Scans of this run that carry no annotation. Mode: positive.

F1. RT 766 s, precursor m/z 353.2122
mass/charge  RelativeIntensity
353.2118  1.00
128.0701  0.60
82.0651  0.10
90.0552  0.04

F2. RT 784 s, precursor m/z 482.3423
mass/charge  RelativeIntensity
310.3100  1.00
198.0755  0.31
311.3123  0.18
216.0857  0.10
482.3476  0.10
158.0802  0.09
152.0711  0.09
120.0445  0.06
227.1380  0.03

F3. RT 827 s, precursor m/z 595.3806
mass/charge  RelativeIntensity
595.3800  1.00
308.2547  0.28
298.2732  0.18
309.2590  0.07
299.2753  0.05

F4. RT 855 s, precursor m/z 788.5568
mass/charge  RelativeIntensity
477.2735  1.00
478.2777  0.29
121.1008  0.11
107.0488  0.09
183.0761  0.08
165.0659  0.07
279.1736  0.06
479.2817  0.06
215.1426  0.06
139.0860  0.05

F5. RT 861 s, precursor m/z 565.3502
mass/charge  RelativeIntensity
565.3483  1.00
245.1506  0.22
312.2888  0.13
246.1565  0.04
313.2934  0.03

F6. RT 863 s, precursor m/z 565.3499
mass/charge  RelativeIntensity
565.3500  1.00
245.1508  0.24
312.2887  0.07
246.1548  0.06
162.1009  0.04

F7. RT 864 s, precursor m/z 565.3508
mass/charge  RelativeIntensity
565.3494  1.00
245.1510  0.24
246.1549  0.04
162.1008  0.03
312.2906  0.02

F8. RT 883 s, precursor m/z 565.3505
mass/charge  RelativeIntensity
565.3489  1.00
545.3009  0.23
563.3117  0.18
546.3043  0.13
263.0820  0.10
221.0703  0.07
563.4917  0.07
527.2888  0.06
309.0855  0.05
281.0916  0.05

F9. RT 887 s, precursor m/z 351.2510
mass/charge  RelativeIntensity
351.2507  1.00
116.0705  0.27
70.0649  0.15
349.3483  0.03

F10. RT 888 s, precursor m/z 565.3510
mass/charge  RelativeIntensity
565.3496  1.00
545.3002  0.16
563.3149  0.11
546.3035  0.07
263.0830  0.05
221.0709  0.04
281.0920  0.03
527.2918  0.03
235.0868  0.03
291.0763  0.02

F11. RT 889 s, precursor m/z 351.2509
mass/charge  RelativeIntensity
351.2502  1.00
116.0704  0.24
70.0648  0.12
349.3482  0.02
95.0849  0.01

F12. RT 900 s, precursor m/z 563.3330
mass/charge  RelativeIntensity
563.3329  1.00
545.3011  0.08
173.0926  0.07
367.2606  0.06

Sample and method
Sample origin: Pseudoalteromonas
Acquired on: impact II
Extract: fresh (wet) material
Material: bacterial culture from coral isolate
Accession: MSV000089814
